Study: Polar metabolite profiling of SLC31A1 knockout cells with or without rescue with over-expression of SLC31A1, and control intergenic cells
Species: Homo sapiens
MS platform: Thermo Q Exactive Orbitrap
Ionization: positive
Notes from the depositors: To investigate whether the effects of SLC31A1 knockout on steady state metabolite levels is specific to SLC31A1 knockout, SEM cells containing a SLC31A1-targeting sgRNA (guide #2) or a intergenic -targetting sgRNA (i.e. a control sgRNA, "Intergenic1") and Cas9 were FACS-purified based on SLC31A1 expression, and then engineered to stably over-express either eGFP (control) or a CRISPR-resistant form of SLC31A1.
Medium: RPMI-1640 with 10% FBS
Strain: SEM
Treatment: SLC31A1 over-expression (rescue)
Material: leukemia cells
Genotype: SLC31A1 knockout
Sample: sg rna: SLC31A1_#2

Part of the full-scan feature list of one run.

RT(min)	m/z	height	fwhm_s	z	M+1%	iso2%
7.06	175.098	2.2e5	16	-	-	-
7.06	336.326	2.1e5	22	-	-	-
7.06	275.087	1.9e5	11	-	-	-
7.06	155.093	1.8e5	13	-	-	-
7.09	111.055	2.6e6	18	-	-	-
7.09	194.048	1.8e6	22	-	-	-
7.09	182.048	1.7e6	11	-	-	-
7.09	261.144	1.5e6	16	-	-	-
7.09	440.944	8.8e5	59	1	14	-
7.09	198.055	7.1e5	22	-	-	-
7.09	371.055	5.3e5	13	-	-	-
7.09	144.987	5.0e5	11	-	-	-
7.09	159.113	4.9e5	13	-	-	-
7.09	118.090	4.6e5	11	-	-	-
7.09	206.988	3.1e5	13	-	-	-
7.09	431.385	3.0e5	13	-	-	-
7.09	146.027	2.7e5	14	-	-	-
7.09	244.118	2.5e5	13	-	-	-
7.09	279.159	2.4e5	25	-	-	-
7.09	139.098	2.4e5	14	-	-	-
7.09	235.913	2.3e5	13	-	-	-
7.09	225.098	2.3e5	27	-	-	-
7.09	145.097	2.2e5	16	-	-	-
7.09	202.108	2.2e5	19	-	-	-
7.09	124.095	2.1e5	6	-	-	-
7.09	257.186	2.0e5	11	-	-	-
7.09	131.118	2.0e5	56	-	-	-
7.12	128.082	2.2e6	14	-	-	-
7.12	123.097	1.4e6	11	-	-	-
7.12	261.108	1.3e6	19	1	13	-
7.12	356.218	4.0e5	11	-	-	-
7.12	170.100	3.6e5	13	-	-	-
7.12	178.107	3.5e5	13	-	-	-
7.12	76.088	2.9e5	13	-	-	-
7.12	165.127	2.7e5	11	-	-	-
7.12	119.083	2.6e5	10	-	-	-
7.12	198.112	2.5e5	100	-	-	-
7.12	362.232	2.5e5	8	-	-	-
7.12	150.076	2.4e5	16	-	-	-
7.12	243.207	2.2e5	189	-	-	-
7.14	187.108	2.5e6	18	1	11	-
7.14	118.091	5.4e5	6	-	-	-
7.14	140.034	5.0e5	11	-	-	-
7.14	146.081	4.7e5	22	-	-	-
7.14	96.081	4.1e5	14	-	-	-
7.14	120.102	2.7e5	14	-	-	-
7.14	134.071	2.3e5	16	-	-	-
7.14	456.918	1.9e5	18	-	-	-
7.17	282.083	5.6e5	13	-	-	-
7.17	255.043	2.6e5	19	-	-	-
7.19	84.044	6.8e5	21	-	-	-
7.19	299.119	3.4e5	16	-	-	-
7.19	103.039	3.3e5	17	-	-	-
7.19	207.098	2.7e5	16	-	-	-
7.19	268.056	2.5e5	11	-	-	-
7.19	174.149	2.4e5	46	-	-	-
7.22	244.094	9.2e5	14	-	-	-
7.25	116.061	7.5e5	6	-	-	-
7.25	204.159	3.1e5	13	-	-	-
7.27	116.056	7.2e5	14	-	-	-
7.30	204.087	6.2e5	32	-	-	-
7.30	469.400	2.9e5	19	-	-	-
7.33	116.065	2.4e6	17	-	-	-
7.33	116.062	1.8e6	14	-	-	-
7.33	137.034	1.6e6	14	-	-	-
7.33	116.080	1.1e6	6	-	-	-
7.33	116.081	9.4e5	19	-	-	-
7.33	260.197	6.9e5	29	-	-	-
7.33	116.089	4.0e5	16	-	-	-
7.33	778.517	4.0e5	19	1	63	-
7.33	237.196	4.0e5	108	-	-	-
7.33	115.934	3.5e5	13	-	-	-
7.33	354.202	3.1e5	27	-	-	-
7.33	201.160	2.9e5	22	-	-	-
7.33	122.121	2.6e5	17	-	-	-
7.33	438.379	1.9e5	91	-	-	-
7.35	116.103	2.6e6	14	-	-	-
7.35	172.097	5.0e5	27	-	-	-
7.35	169.097	4.0e5	10	-	-	-
7.35	163.111	2.3e5	21	-	-	-
7.35	80.049	2.2e5	25	-	-	-
7.38	116.063	1.8e6	14	-	-	-
7.38	116.085	1.6e6	8	-	-	-
7.38	116.057	1.2e6	14	-	-	-
7.38	122.079	8.9e5	17	-	-	-
7.38	501.390	3.2e5	22	-	-	-
7.41	157.097	2.2e6	22	1	11	14
7.41	122.048	2.9e5	17	-	-	-
7.41	220.093	2.6e5	14	-	-	-
7.41	415.009	2.2e5	70	-	-	-
7.43	241.155	3.0e6	22	1	19	-
7.43	116.038	2.9e6	16	-	-	-
7.43	116.105	2.6e6	13	-	-	-
7.43	116.077	2.5e6	16	-	-	-
7.43	219.019	8.3e5	21	-	-	-
7.43	121.087	8.0e5	21	-	-	-
7.43	310.176	6.0e5	30	-	-	-
7.43	160.034	4.2e5	16	-	-	-
7.43	124.089	3.9e5	13	-	-	-
7.43	257.149	2.6e5	54	-	-	-
